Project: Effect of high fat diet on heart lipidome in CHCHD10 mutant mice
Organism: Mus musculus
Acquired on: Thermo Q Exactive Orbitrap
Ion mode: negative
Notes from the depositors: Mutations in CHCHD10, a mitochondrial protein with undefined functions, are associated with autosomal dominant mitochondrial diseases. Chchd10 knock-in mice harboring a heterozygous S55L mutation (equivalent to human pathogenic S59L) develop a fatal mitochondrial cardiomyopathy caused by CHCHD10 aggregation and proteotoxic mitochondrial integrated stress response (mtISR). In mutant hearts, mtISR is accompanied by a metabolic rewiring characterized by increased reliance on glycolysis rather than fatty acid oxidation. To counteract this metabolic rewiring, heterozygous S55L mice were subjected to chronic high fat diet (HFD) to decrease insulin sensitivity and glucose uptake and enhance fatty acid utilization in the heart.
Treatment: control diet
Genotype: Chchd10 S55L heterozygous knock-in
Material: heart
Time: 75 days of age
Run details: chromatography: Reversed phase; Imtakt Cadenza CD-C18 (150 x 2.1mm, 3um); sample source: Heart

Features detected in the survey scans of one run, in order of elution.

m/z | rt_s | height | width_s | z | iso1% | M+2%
890.4667 | 1110 | 3.0e5 | 8 | - | - | -
325.1840 | 1110 | 2.6e5 | 9 | - | - | -
591.5233 | 1110 | 2.5e5 | 7 | - | - | -
904.5974 | 1110 | 1.3e5 | 7 | - | - | -
874.5037 | 1111 | 4.6e5 | 9 | - | - | -
977.6247 | 1111 | 4.0e5 | 6 | - | - | -
814.5969 | 1111 | 3.6e5 | 13 | - | - | -
977.4732 | 1111 | 3.0e5 | 6 | - | - | -
1558.0846 | 1112 | 6.1e5 | 8 | 1 | 90 | 72
1465.9696 | 1112 | 5.7e5 | 580 | - | - | -
1580.0811 | 1112 | 4.0e5 | 5 | 1 | 146 | -
920.4975 | 1112 | 3.6e5 | 7 | - | - | -
1568.1047 | 1112 | 2.8e5 | 8 | - | - | -
1525.1031 | 1112 | 2.6e5 | 9 | - | - | -
283.2638 | 1112 | 7.8e4 | 11 | - | - | -
741.5878 | 1113 | 3.5e5 | 11 | - | - | -
1165.9880 | 1113 | 2.9e5 | 29 | - | - | -
231.9312 | 1113 | 2.1e5 | 8 | - | - | -
814.5595 | 1114 | 6.4e5 | 9 | - | - | -
727.5384 | 1115 | 2.8e5 | 7 | - | - | -
202.5512 | 1115 | 2.4e5 | 6 | - | - | -
1574.1387 | 1116 | 5.1e5 | 11 | 1 | 110 | -
1484.1062 | 1116 | 3.7e5 | 9 | 1 | 64 | -
1265.9822 | 1118 | 4.9e5 | 616 | - | - | -
1511.1242 | 1118 | 4.3e5 | 9 | - | - | -
1563.1494 | 1119 | 2.1e5 | 10 | - | - | -
882.5615 | 1120 | 3.0e5 | 11 | - | - | -
1035.5732 | 1120 | 2.9e5 | 9 | - | - | -
1454.8738 | 1120 | 2.2e5 | 10 | - | - | -
873.6004 | 1121 | 3.1e5 | 14 | - | - | -
207.7758 | 1121 | 2.9e5 | 10 | - | - | -
1588.2078 | 1121 | 2.9e5 | 11 | - | - | -
208.1520 | 1121 | 1.1e5 | 10 | - | - | -
914.5562 | 1122 | 5.0e5 | 13 | 1 | 57 | -
874.5812 | 1122 | 4.3e5 | 11 | - | - | -
960.5537 | 1122 | 4.3e5 | 13 | 1 | 63 | -
770.5374 | 1122 | 3.3e5 | 10 | - | - | -
831.2027 | 1123 | 4.2e5 | 11 | - | - | -
1564.1436 | 1123 | 3.0e5 | 8 | 1 | 108 | -
1590.1677 | 1125 | 5.5e5 | 13 | - | - | -
842.5932 | 1125 | 3.3e5 | 13 | - | - | -
1592.1755 | 1125 | 3.3e5 | 14 | - | - | -
1541.0782 | 1125 | 2.8e5 | 7 | - | - | -
812.5793 | 1125 | 8.1e4 | 6 | - | - | -
1277.8117 | 1126 | 6.2e5 | 11 | 1 | 110 | -
1560.1366 | 1126 | 6.0e5 | 10 | 1 | 104 | 80
1498.0654 | 1126 | 2.8e5 | 6 | - | - | -
1500.0775 | 1126 | 1.9e5 | 6 | - | - | -
885.5512 | 1127 | 1.8e5 | 6 | - | - | -
841.5765 | 1127 | 1.5e5 | 6 | - | - | -
297.1527 | 1127 | 1.2e5 | 6 | - | - | -
1525.0877 | 1128 | 1.9e5 | 7 | - | - | -
811.5277 | 1128 | 1.9e5 | 6 | - | - | -
786.5461 | 1128 | 1.6e5 | 5 | - | - | -
1466.9742 | 1128 | 1.6e5 | 9 | - | - | -
1476.0968 | 1128 | 1.6e5 | 6 | - | - | -
1184.7243 | 1128 | 1.4e5 | 6 | - | - | -
913.5837 | 1128 | 1.4e5 | 5 | - | - | -
1466.0604 | 1129 | 3.2e5 | 7 | 1 | 88 | 53
853.6463 | 1129 | 2.3e5 | 24 | - | - | -
789.6098 | 1129 | 2.3e5 | 5 | - | - | -
690.0074 | 1129 | 5.8e4 | 6 | - | - | -
592.5286 | 1130 | 4.5e5 | 7 | - | - | -
780.5521 | 1130 | 4.4e5 | 14 | - | - | -
842.5294 | 1130 | 3.0e5 | 6 | - | - | -
1434.0531 | 1130 | 2.7e5 | 8 | - | - | -
922.5823 | 1130 | 2.4e5 | 9 | - | - | -
577.5473 | 1130 | 1.3e5 | 10 | - | - | -
1542.0883 | 1131 | 6.1e5 | 9 | 1 | 98 | 69
1526.1147 | 1131 | 4.6e5 | 13 | 1 | 87 | -
1492.0781 | 1133 | 3.4e5 | 8 | 1 | 72 | -
1183.7209 | 1133 | 2.8e5 | 9 | - | - | -
1460.0690 | 1133 | 2.2e5 | 7 | - | - | -
896.4971 | 1134 | 4.3e5 | 15 | - | - | -
851.5076 | 1134 | 2.5e5 | 15 | - | - | -
303.2327 | 1134 | 2.0e5 | 6 | - | - | -
767.4483 | 1135 | 6.3e5 | 6 | - | - | -
953.6222 | 1135 | 3.5e5 | 16 | - | - | -
897.5957 | 1135 | 3.4e5 | 15 | - | - | -
949.6009 | 1135 | 2.6e5 | 15 | - | - | -
953.4748 | 1135 | 2.3e5 | 13 | - | - | -
852.5758 | 1135 | 2.1e5 | 14 | - | - | -
216.2109 | 1135 | 1.6e5 | 11 | - | - | -
220.1547 | 1135 | 5.2e4 | 8 | - | - | -
1556.0622 | 1136 | 5.9e5 | 9 | 1 | 93 | -
870.5763 | 1136 | 5.2e5 | 11 | - | - | -
866.6248 | 1136 | 4.8e5 | 7 | - | - | -
216.2162 | 1136 | 2.5e5 | 8 | - | - | -
864.5149 | 1136 | 2.4e5 | 11 | - | - | -
215.4674 | 1136 | 1.0e5 | 9 | - | - | -
215.4631 | 1136 | 6.9e4 | 7 | - | - | -
860.5448 | 1138 | 2.8e5 | 13 | - | - | -
885.5493 | 1138 | 1.7e5 | 13 | - | - | -
850.5016 | 1139 | 4.6e5 | 15 | - | - | -
871.5810 | 1139 | 2.8e5 | 8 | - | - | -
803.5726 | 1139 | 2.1e5 | 22 | - | - | -
283.2639 | 1139 | 8.5e4 | 20 | - | - | -
877.5811 | 1141 | 4.6e5 | 13 | - | - | -
948.5934 | 1141 | 4.5e5 | 13 | - | - | -
1540.1331 | 1141 | 4.5e5 | 6 | 1 | 100 | 43
214.1546 | 1141 | 1.7e5 | 9 | - | - | -
772.5926 | 1142 | 2.3e5 | 8 | - | - | -
861.5472 | 1142 | 2.0e5 | 9 | 1 | 80 | -
773.5304 | 1142 | 1.8e5 | 11 | - | - | -
828.5751 | 1142 | 1.5e5 | 13 | - | - | -
1277.8090 | 1142 | 1.5e5 | 7 | - | - | -
922.5824 | 1142 | 1.2e5 | 6 | - | - | -
714.5047 | 1142 | 1.0e5 | 8 | - | - | -
202.4274 | 1142 | 6.9e4 | 7 | - | - | -
214.4056 | 1142 | 5.5e4 | 8 | - | - | -
858.5260 | 1143 | 2.1e5 | 10 | - | - | -
867.6310 | 1143 | 2.0e5 | 20 | - | - | -
729.5888 | 1143 | 1.9e5 | 7 | - | - | -
849.5808 | 1143 | 1.4e5 | 8 | - | - | -
1263.8185 | 1143 | 1.3e5 | 9 | - | - | -
758.5696 | 1143 | 1.2e5 | 6 | - | - | -
821.6375 | 1143 | 1.2e5 | 7 | - | - | -
1590.1492 | 1144 | 2.3e5 | 9 | 1 | 93 | -
1266.9828 | 1144 | 1.5e5 | 7 | - | - | -
822.5665 | 1144 | 1.2e5 | 8 | - | - | -
936.5927 | 1145 | 1.8e5 | 6 | - | - | -
1584.9355 | 1146 | 4.0e5 | 9 | 1 | 106 | 66
1566.1499 | 1146 | 3.4e5 | 8 | - | - | -
756.5534 | 1146 | 3.1e5 | 11 | 1 | 49 | -
1532.0646 | 1146 | 1.7e5 | 6 | 1 | 99 | -
847.6202 | 1146 | 1.0e5 | 7 | - | - | -
894.6204 | 1147 | 5.8e5 | 9 | 1 | 56 | -
814.5965 | 1147 | 5.2e5 | 10 | 1 | 28 | -
1516.1337 | 1147 | 3.3e5 | 6 | 1 | 103 | -
827.5124 | 1147 | 3.1e5 | 14 | - | - | -
1568.1529 | 1147 | 2.6e5 | 6 | - | - | -
820.5615 | 1147 | 2.3e5 | 14 | - | - | -
878.5156 | 1147 | 2.1e5 | 15 | - | - | -
835.5818 | 1147 | 1.4e5 | 5 | - | - | -
1509.0668 | 1149 | 3.8e5 | 9 | - | - | -
826.4988 | 1149 | 3.6e5 | 11 | - | - | -
929.6230 | 1149 | 2.9e5 | 11 | 1 | 46 | -
841.6443 | 1149 | 2.1e5 | 8 | 1 | 76 | -
840.5125 | 1149 | 2.0e5 | 10 | - | - | -
297.2433 | 1149 | 5.5e4 | 8 | - | - | -
872.4977 | 1150 | 3.5e5 | 10 | 1 | 70 | -
742.0035 | 1150 | 3.5e5 | 11 | - | - | -
743.0598 | 1150 | 3.2e5 | 11 | - | - | -
1493.0741 | 1150 | 1.6e5 | 7 | - | - | -
279.2325 | 1150 | 1.4e5 | 5 | - | - | -
567.5107 | 1150 | 1.3e5 | 7 | - | - | -
741.5257 | 1150 | 1.0e5 | 18 | - | - | -
235.8724 | 1150 | 8.9e4 | 8 | - | - | -
235.8669 | 1150 | 7.3e4 | 11 | - | - | -
1280.0517 | 1151 | 6.3e5 | 8 | 1 | 69 | -
1462.1257 | 1151 | 2.9e5 | 8 | 1 | 103 | 69
1558.9225 | 1151 | 2.7e5 | 9 | 1 | 115 | -
929.4749 | 1151 | 2.6e5 | 9 | - | - | -
1586.1524 | 1151 | 2.5e5 | 11 | 1 | 99 | -
651.5023 | 1151 | 2.4e5 | 9 | - | - | -
798.6048 | 1151 | 8.4e4 | 10 | - | - | -
1560.1353 | 1152 | 3.8e5 | 10 | 1 | 84 | 82
536.5031 | 1152 | 3.2e5 | 9 | 1 | 38 | -
1540.0715 | 1152 | 3.0e5 | 9 | 1 | 126 | -
744.6153 | 1152 | 2.3e5 | 9 | - | - | -
744.0771 | 1152 | 1.6e5 | 13 | - | - | -
1548.0977 | 1153 | 5.1e5 | 8 | 1 | 109 | -
712.5288 | 1153 | 4.9e5 | 10 | 1 | 44 | -
1508.0634 | 1153 | 4.5e5 | 10 | - | - | -
1312.0551 | 1153 | 2.6e5 | 7 | 1 | 83 | -
1514.1730 | 1153 | 2.1e5 | 5 | - | - | -
1502.1080 | 1153 | 2.0e5 | 14 | 1 | 114 | -
650.4990 | 1154 | 4.1e5 | 13 | - | - | -
813.5369 | 1154 | 2.8e5 | 13 | - | - | -
904.5037 | 1154 | 1.5e5 | 10 | - | - | -
592.5296 | 1154 | 1.1e5 | 7 | - | - | -
802.6180 | 1154 | 9.8e4 | 10 | - | - | -
340.2031 | 1154 | 5.2e4 | 21 | - | - | -
818.5331 | 1156 | 5.6e5 | 11 | 1 | 51 | -
840.5755 | 1156 | 5.5e5 | 15 | 1 | 50 | -
750.4744 | 1156 | 2.3e5 | 8 | - | - | -
858.5096 | 1156 | 1.4e5 | 8 | - | - | -
941.6113 | 1156 | 1.1e5 | 5 | - | - | -
859.5208 | 1157 | 2.9e5 | 8 | - | - | -
473.2826 | 1157 | 1.9e5 | 11 | - | - | -
796.5862 | 1157 | 1.9e5 | 7 | - | - | -
1572.0785 | 1157 | 8.3e4 | 7 | - | - | -
867.5935 | 1158 | 1.8e5 | 26 | - | - | -
932.6375 | 1158 | 1.7e5 | 7 | - | - | -
1566.9657 | 1158 | 1.1e5 | 14 | - | - | -
1492.0728 | 1158 | 8.0e4 | 14 | - | - | -
912.5940 | 1159 | 6.0e5 | 8 | 1 | 55 | -
915.5989 | 1159 | 5.7e5 | 9 | - | - | -
782.5613 | 1159 | 4.5e5 | 15 | - | - | -
816.6106 | 1159 | 4.5e5 | 7 | 1 | 67 | -
866.6293 | 1159 | 4.2e5 | 9 | 1 | 52 | -
1574.1553 | 1159 | 3.8e5 | 6 | 1 | 80 | -
1588.1600 | 1159 | 2.0e5 | 6 | - | - | -
1543.1545 | 1159 | 1.9e5 | 6 | - | - | -
676.5129 | 1159 | 1.8e5 | 7 | - | - | -
917.6070 | 1159 | 1.2e5 | 18 | - | - | -
1577.1641 | 1159 | 1.2e5 | 7 | - | - | -
772.5285 | 1159 | 1.2e5 | 13 | - | - | -
562.5206 | 1159 | 9.4e4 | 10 | - | - | -
297.2432 | 1159 | 7.6e4 | 7 | - | - | -
